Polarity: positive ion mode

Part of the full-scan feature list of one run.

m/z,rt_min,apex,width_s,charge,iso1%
146.983,9.17,3.0e0,3,-,-
116.982,9.17,3.0e0,3,-,-
433.240,9.18,2.9e1,3,-,-
258.895,9.18,1.3e1,3,-,-
410.156,9.18,1.2e1,3,-,-
140.989,9.18,1.2e1,3,-,-
281.101,9.18,1.1e1,4,-,-
139.027,9.18,6.1e0,3,-,-
101.505,9.18,4.1e0,5,-,-
139.992,9.19,2.2e1,6,-,-
141.960,9.21,4.0e1,5,1,13
241.890,9.21,2.0e1,3,-,-
176.967,9.21,6.1e0,5,-,-
174.983,9.21,3.0e0,6,-,-
188.977,9.21,2.0e0,6,-,-
156.959,9.22,9.0e0,4,-,-
404.205,9.23,1.9e1,7,-,-
419.227,9.23,2.5e1,7,-,-
105.073,9.23,2.4e1,6,-,-
116.972,9.23,5.1e0,7,-,-
105.070,9.24,3.5e1,8,-,-
389.198,9.24,2.2e1,3,-,-
791.356,9.24,4.1e0,5,-,-
455.236,9.24,4.1e0,3,-,-
126.965,9.25,6.1e0,4,-,-
102.513,9.25,5.5e0,4,-,-
149.957,9.26,7.1e0,7,-,-
140.998,9.27,1.1e1,5,-,-
106.071,9.27,5.5e0,4,-,-
109.022,9.27,3.0e0,5,-,-
127.969,9.28,7.1e0,4,-,-
204.960,9.28,4.1e0,4,-,-
143.963,9.29,1.7e1,3,-,-
142.996,9.29,6.1e0,7,-,-
177.060,9.29,3.0e0,6,-,-
101.013,9.30,6.1e0,6,-,-
115.965,9.31,2.3e1,9,-,-
169.983,9.33,1.6e1,9,-,-
142.959,9.33,5.1e0,3,-,-
391.282,9.33,5.1e0,9,-,-
154.988,9.34,2.3e1,6,-,-
169.977,9.35,1.7e1,4,-,-
159.968,9.35,1.5e1,5,-,-
149.015,9.35,3.0e0,3,-,-
165.987,9.36,1.2e1,4,-,-
199.987,9.36,1.0e1,7,-,-
102.507,9.36,3.0e0,4,-,-
100.508,9.37,2.3e1,5,-,-
101.068,9.37,4.4e0,6,-,-
146.974,9.37,3.0e0,5,-,-
130.008,9.38,1.3e1,5,-,-
124.957,9.38,4.1e0,6,-,-
145.927,9.39,1.5e1,4,-,-
113.014,9.39,9.1e0,5,-,-
111.520,9.39,2.0e1,33,-,-
171.996,9.39,1.8e1,6,-,-
241.882,9.40,2.1e1,6,-,-
112.956,9.40,1.6e1,3,-,-
156.966,9.40,1.4e1,4,-,-
102.019,9.40,1.0e1,4,-,-
114.969,9.40,9.9e0,6,-,-
303.880,9.40,9.3e0,3,-,-
115.963,9.41,1.9e1,6,-,-
117.936,9.41,1.0e1,5,-,-
147.969,9.41,7.1e0,4,-,-
146.974,9.41,3.0e0,5,-,-
139.988,9.42,2.6e1,5,-,-
116.978,9.42,6.8e0,3,-,-
129.969,9.42,4.1e0,3,-,-
140.949,9.44,5.1e0,3,-,-
114.072,9.44,4.1e0,5,-,-
165.981,9.45,9.7e0,3,-,-
236.935,9.45,7.1e0,4,-,-
100.957,9.45,6.1e0,5,-,-
170.980,9.47,4.1e0,5,-,-
188.967,9.47,4.1e0,5,-,-
139.992,9.50,2.4e1,4,-,-
101.968,9.50,5.1e0,5,-,-
258.891,9.51,1.8e1,5,-,-
102.129,9.53,7.1e0,4,-,-
112.959,9.54,1.4e1,5,-,-
101.069,9.54,7.4e0,5,-,-
226.944,9.54,3.0e0,3,-,-
176.979,9.56,1.0e1,6,-,-
241.890,9.56,1.6e1,3,-,-
112.518,9.57,9.7e0,10,-,-
333.208,9.57,4.1e0,4,-,-
143.967,9.58,1.9e1,4,-,-
156.969,9.58,1.4e1,4,-,-
114.069,9.58,3.0e0,4,-,-
171.993,9.59,1.2e1,4,-,-
143.961,9.62,1.9e1,12,-,-
117.963,9.62,1.4e1,5,-,-
387.169,9.63,4.1e0,4,-,-
158.003,9.65,2.0e1,6,-,-
102.096,9.65,3.0e0,4,-,-
111.983,9.66,2.1e1,10,-,-
156.964,9.66,1.3e1,6,-,-
284.913,9.66,4.1e0,2,-,-
101.075,9.68,8.9e0,6,-,-
101.008,9.68,5.1e0,5,-,-
171.994,9.70,1.6e1,3,-,-
110.519,9.70,6.1e0,5,-,-
159.963,9.71,1.2e1,6,-,-
147.966,9.72,7.1e0,6,-,-
112.962,9.73,1.8e1,7,-,-
102.020,9.73,8.1e0,4,-,-
112.518,9.74,1.1e1,5,-,-
241.888,9.75,2.0e1,4,-,-
169.980,9.75,1.9e1,19,-,-
100.010,9.76,8.1e0,10,-,-
102.011,9.77,4.1e0,3,-,-
101.007,9.78,5.0e0,4,-,-
295.215,9.78,3.0e0,4,-,-
113.017,9.79,1.1e1,6,-,-
130.002,9.80,7.0e0,3,-,-
101.508,9.80,6.1e0,8,-,-
201.971,9.81,3.0e0,5,-,-
115.965,9.82,2.0e1,8,-,-
158.004,9.83,1.9e1,5,-,-
303.893,9.83,1.2e1,5,-,-
143.001,9.83,5.1e0,5,-,-
155.981,9.84,5.4e0,4,-,-
140.996,9.85,1.0e1,6,-,-
147.967,9.85,7.1e0,7,-,-
110.517,9.85,4.1e0,3,-,-
112.518,9.86,1.2e1,4,-,-
100.015,9.86,8.9e0,10,-,-
410.804,9.86,3.0e0,5,-,-
145.929,9.88,1.7e1,5,-,-
112.964,9.88,1.4e1,3,-,-
242.896,9.88,5.1e0,4,-,-
137.964,9.89,6.2e0,4,-,-
142.972,9.90,1.0e1,5,-,-
114.970,9.91,1.4e1,4,-,-
113.013,9.91,1.3e1,5,-,-
165.981,9.91,6.4e0,4,-,-
139.990,9.92,2.8e1,9,-,-
114.020,9.92,4.1e0,3,-,-
102.128,9.93,3.0e0,6,-,-
184.988,9.94,2.2e1,5,-,-
114.020,9.94,4.1e0,3,-,-
143.966,9.94,1.7e1,6,-,-
143.037,9.94,4.1e0,4,-,-
114.070,9.94,3.0e0,4,-,-
111.520,9.95,2.0e1,12,-,-
415.220,9.95,1.5e1,4,-,-
254.922,9.95,5.1e0,4,-,-
112.518,9.96,1.5e1,10,-,-
102.128,9.96,3.0e0,6,-,-
114.017,9.97,4.1e0,3,-,-
114.972,9.98,1.2e1,9,-,-
115.967,10.00,1.8e1,2,-,-
460.273,10.00,1.0e1,7,-,-
113.020,10.00,1.0e1,6,-,-
145.930,10.01,1.0e1,3,-,-
259.894,10.01,4.1e0,7,-,-
109.016,10.01,3.0e0,4,-,-
241.887,10.03,2.7e1,4,-,-
102.014,10.04,8.4e0,5,-,-
171.146,10.04,6.1e0,4,-,-
124.958,10.04,6.1e0,5,-,-
138.988,10.04,5.1e0,3,-,-
282.908,10.04,4.1e0,3,-,-
140.995,10.05,1.3e1,6,-,-
140.959,10.06,6.1e0,5,-,-
102.030,10.07,5.2e0,6,-,-
184.982,10.08,1.7e1,4,-,-
126.961,10.08,5.1e0,4,-,-
114.081,10.08,4.1e0,3,-,-
139.026,10.10,6.0e0,4,-,-
391.783,10.10,3.0e0,4,-,-
128.953,10.11,4.3e1,18,-,-
139.989,10.11,2.4e1,5,-,-
131.977,10.11,5.5e0,4,-,-
135.120,10.11,4.1e0,7,-,-
191.172,10.11,3.0e0,3,-,-
101.069,10.12,1.0e1,7,-,-
100.013,10.12,8.1e0,5,-,-
145.928,10.15,1.0e1,6,-,-
102.089,10.15,4.1e0,4,-,-
140.991,10.16,1.2e1,5,-,-
102.124,10.16,7.1e0,3,-,-
101.010,10.16,4.1e0,4,-,-
110.019,10.16,3.8e1,63,-,-
117.958,10.16,1.1e1,5,-,-
110.516,10.16,1.1e1,4,-,-
100.008,10.17,8.3e0,8,-,-
615.288,10.17,6.6e0,4,-,-
149.958,10.17,6.1e0,5,-,-
114.015,10.17,5.1e0,5,-,-
128.951,10.19,3.6e1,4,-,-
700.363,10.19,2.3e1,9,-,-
241.888,10.19,2.2e1,4,-,-
366.142,10.20,2.7e1,5,-,-
695.392,10.20,2.2e1,4,-,-
113.015,10.20,1.3e1,6,-,-
154.988,10.21,2.9e1,4,-,-
158.004,10.21,1.5e1,6,-,-
110.525,10.21,5.1e0,3,-,-
182.189,10.21,3.0e0,3,-,-
101.506,10.22,5.1e0,8,-,-
111.522,10.23,2.6e1,11,-,-
261.222,10.23,2.1e1,3,-,-
102.130,10.23,5.1e0,5,-,-
187.951,10.23,3.0e0,3,-,-
128.955,10.25,3.7e1,3,-,-
102.012,10.25,4.8e0,4,-,-
199.987,10.25,4.3e0,4,-,-
366.143,10.27,1.5e1,3,-,-
368.648,10.27,6.1e0,6,-,-
390.319,10.27,4.1e0,4,-,-
111.979,10.28,1.7e1,8,-,-
101.073,10.28,6.1e0,8,-,-
113.021,10.29,1.1e1,5,-,-
201.000,10.29,4.1e0,8,-,-
102.105,10.29,3.0e0,4,-,-
113.013,10.31,1.3e1,5,-,-
141.000,10.31,1.1e1,6,-,-
734.295,10.31,3.0e0,5,-,-
732.297,10.32,8.1e0,5,-,-
144.978,10.32,8.1e0,5,-,-
694.409,10.32,3.3e1,3,-,-
112.519,10.32,1.3e1,4,-,-
140.957,10.32,8.1e0,6,-,-
176.971,10.32,5.1e0,6,-,-
124.958,10.32,5.1e0,5,-,-
114.016,10.32,4.1e0,6,-,-
285.207,10.33,3.0e0,4,-,-
476.278,10.35,3.8e1,7,-,-
520.282,10.35,3.7e1,5,-,-
115.966,10.35,2.1e1,11,-,-
241.888,10.35,1.7e1,3,-,-
213.153,10.35,7.1e0,7,-,-
114.970,10.36,1.4e1,3,-,-
498.295,10.36,1.1e1,4,-,-
111.125,10.37,3.0e0,4,-,-
182.985,10.38,1.7e1,3,-,-
112.515,10.38,1.5e1,3,-,-
153.987,10.38,1.0e1,8,-,-
660.357,10.39,1.2e1,4,-,-
492.290,10.39,1.0e1,5,-,-
117.928,10.39,5.2e0,4,-,-
241.883,10.40,2.1e1,7,-,-
100.014,10.41,1.2e1,11,-,-
367.652,10.42,2.2e1,3,-,-
128.953,10.43,4.2e1,42,-,-
111.981,10.43,1.8e1,3,-,-
659.375,10.43,3.9e1,2,-,-
677.383,10.43,2.2e1,4,-,-
704.329,10.43,2.1e1,2,-,-
113.015,10.43,1.6e1,9,-,-
158.004,10.43,1.4e1,6,-,-
732.292,10.44,3.4e1,6,-,-
520.276,10.44,2.8e1,4,-,-
701.343,10.44,2.7e1,3,-,-
704.813,10.44,1.3e1,4,-,-
169.977,10.44,1.3e1,6,-,-
570.246,10.45,7.1e0,4,-,-
368.141,10.46,3.6e1,6,-,-
516.319,10.46,1.3e1,5,-,-
728.282,10.46,1.0e1,6,-,-
668.344,10.46,7.1e0,5,-,-
715.327,10.47,1.0e1,4,-,-
730.784,10.47,9.1e0,4,-,-
367.646,10.48,3.0e1,4,-,-
159.967,10.48,1.1e1,7,-,-
184.985,10.49,1.9e1,5,-,-
336.259,10.49,1.6e1,4,-,-
114.966,10.49,9.0e0,5,-,-
144.981,10.49,5.1e0,2,-,-
366.148,10.50,3.0e1,12,-,-
415.223,10.50,9.1e0,5,-,-
110.520,10.50,6.1e0,6,-,-
229.138,10.50,6.1e0,6,-,-
677.370,10.51,2.3e1,4,-,-
111.982,10.51,1.6e1,4,-,-
704.821,10.51,1.1e1,3,-,-
477.279,10.52,3.5e1,5,-,-
112.968,10.52,9.1e0,5,-,-
369.648,10.52,7.1e0,3,-,-
701.354,10.53,2.7e1,5,-,-
143.959,10.53,2.0e1,8,-,-
368.653,10.54,1.8e1,5,-,-
139.989,10.54,3.2e1,31,-,-
157.999,10.54,1.4e1,6,-,-
479.286,10.54,6.1e0,3,-,-
101.511,10.54,5.1e0,5,-,-
184.983,10.56,2.3e1,4,-,-
569.255,10.57,1.1e1,5,-,-
182.189,10.60,3.0e0,3,-,-
163.992,10.61,6.1e0,3,-,-
733.315,10.62,1.2e1,3,-,-
492.274,10.63,2.2e1,4,-,-
169.976,10.63,1.7e1,10,-,-
366.152,10.63,1.4e1,3,-,-
147.969,10.63,5.1e0,5,-,-
661.194,10.64,3.0e0,4,-,-
497.303,10.65,1.2e1,4,-,-
126.963,10.65,7.1e0,5,-,-
112.090,10.65,5.1e0,3,-,-
128.033,10.65,5.1e0,4,-,-
705.315,10.65,7.1e0,4,-,-
452.242,10.66,2.3e1,7,-,-
366.142,10.66,1.1e1,9,-,-
696.406,10.66,8.1e0,3,-,-
102.129,10.66,6.1e0,6,-,-
117.934,10.66,4.1e0,3,-,-
115.967,10.67,2.4e1,19,-,-
732.301,10.67,1.0e1,4,-,-
779.301,10.67,4.1e0,4,-,-
186.957,10.68,3.9e1,5,-,-
111.522,10.68,2.4e1,25,-,-
144.984,10.68,9.1e0,3,-,-
101.507,10.68,6.1e0,4,-,-
368.143,10.70,1.2e1,6,-,-
367.652,10.71,1.4e1,11,-,-
145.923,10.71,7.5e0,5,-,-
139.984,10.71,3.4e1,4,-,-
111.518,10.72,2.1e1,3,-,-
156.966,10.72,1.0e1,6,-,-
269.186,10.72,6.1e0,3,-,-
477.270,10.73,2.1e1,4,-,-
124.960,10.73,4.1e0,7,-,-
113.085,10.74,2.0e0,4,-,-
140.993,10.75,1.7e1,9,-,-
158.003,10.75,1.4e1,8,-,-
100.011,10.75,1.0e1,7,-,-
471.083,10.75,8.0e0,2,-,-
146.982,10.75,5.9e0,5,-,-
130.018,10.76,4.1e0,5,-,-
367.143,10.76,3.1e1,6,-,-
111.521,10.78,2.5e1,5,-,-
452.264,10.78,8.1e0,4,-,-
236.946,10.78,6.1e0,5,-,-
313.911,10.78,3.0e0,3,-,-
109.525,10.78,3.0e0,6,-,-
159.963,10.79,8.1e0,3,-,-
125.968,10.79,3.0e0,6,-,-
519.322,10.80,4.2e1,5,-,-
117.960,10.80,9.1e0,12,-,-
101.068,10.80,7.3e0,6,-,-
733.297,10.81,1.1e1,4,-,-
113.021,10.81,7.1e0,4,-,-
705.330,10.81,5.1e0,4,-,-
577.269,10.82,2.9e1,7,-,-
303.883,10.82,8.9e0,3,-,-
149.030,10.82,2.3e0,4,-,-
258.884,10.82,1.2e1,4,-,-
102.125,10.82,8.1e0,6,-,-
186.963,10.83,4.1e1,8,-,-
276.206,10.83,4.1e0,4,-,-
102.095,10.83,3.0e0,4,-,-
130.969,10.84,4.1e1,11,-,-
187.584,10.84,4.1e0,6,-,-
113.519,10.84,3.0e0,5,-,-
184.988,10.85,3.1e1,10,-,-
477.276,10.85,1.9e1,4,-,-
102.017,10.85,8.1e0,7,-,-
186.583,10.85,3.0e0,4,-,-
139.992,10.86,2.8e1,4,-,-
100.008,10.86,1.1e1,5,-,-
349.147,10.87,6.1e0,4,-,-
153.982,10.87,6.9e0,9,-,-
276.206,10.87,4.1e0,4,-,-
242.885,10.88,6.5e0,3,-,-
348.135,10.89,9.9e0,6,-,-
163.993,10.89,5.1e0,4,-,-
102.033,10.89,5.1e0,2,-,-
280.099,10.89,4.1e0,3,-,-
432.866,10.89,3.0e0,2,-,-
282.914,10.90,6.1e0,8,-,-
142.957,10.90,5.3e0,7,-,-
243.884,10.91,1.1e1,6,-,-
129.956,10.91,4.1e0,3,-,-
100.015,10.93,1.1e1,3,-,-
153.976,10.93,9.5e0,5,-,-
696.414,10.93,3.0e0,3,-,-
113.015,10.94,1.2e1,7,-,-
114.015,10.94,4.1e0,4,-,-
100.509,10.95,3.5e1,94,-,-
139.990,10.96,3.0e1,4,-,-
111.985,10.96,1.7e1,4,-,-
143.961,10.97,2.1e1,6,-,-
112.520,10.98,1.8e1,11,-,-
171.990,10.98,8.2e0,4,-,-
114.972,10.98,6.9e0,3,-,-
110.520,10.98,4.1e0,4,-,-
147.977,10.98,4.1e0,6,-,-
368.161,10.98,3.0e0,9,-,-
241.885,10.99,2.2e1,14,-,-
130.009,10.99,1.1e1,7,-,-
111.117,10.99,3.0e0,6,-,-
256.923,10.99,3.0e0,4,-,-
102.013,11.00,6.1e0,7,-,-
178.994,11.00,5.1e0,3,-,-
135.114,11.01,4.3e0,6,-,-
169.976,11.02,1.4e1,5,-,-
183.976,11.02,7.4e0,4,-,-
137.986,11.02,4.8e0,4,-,-
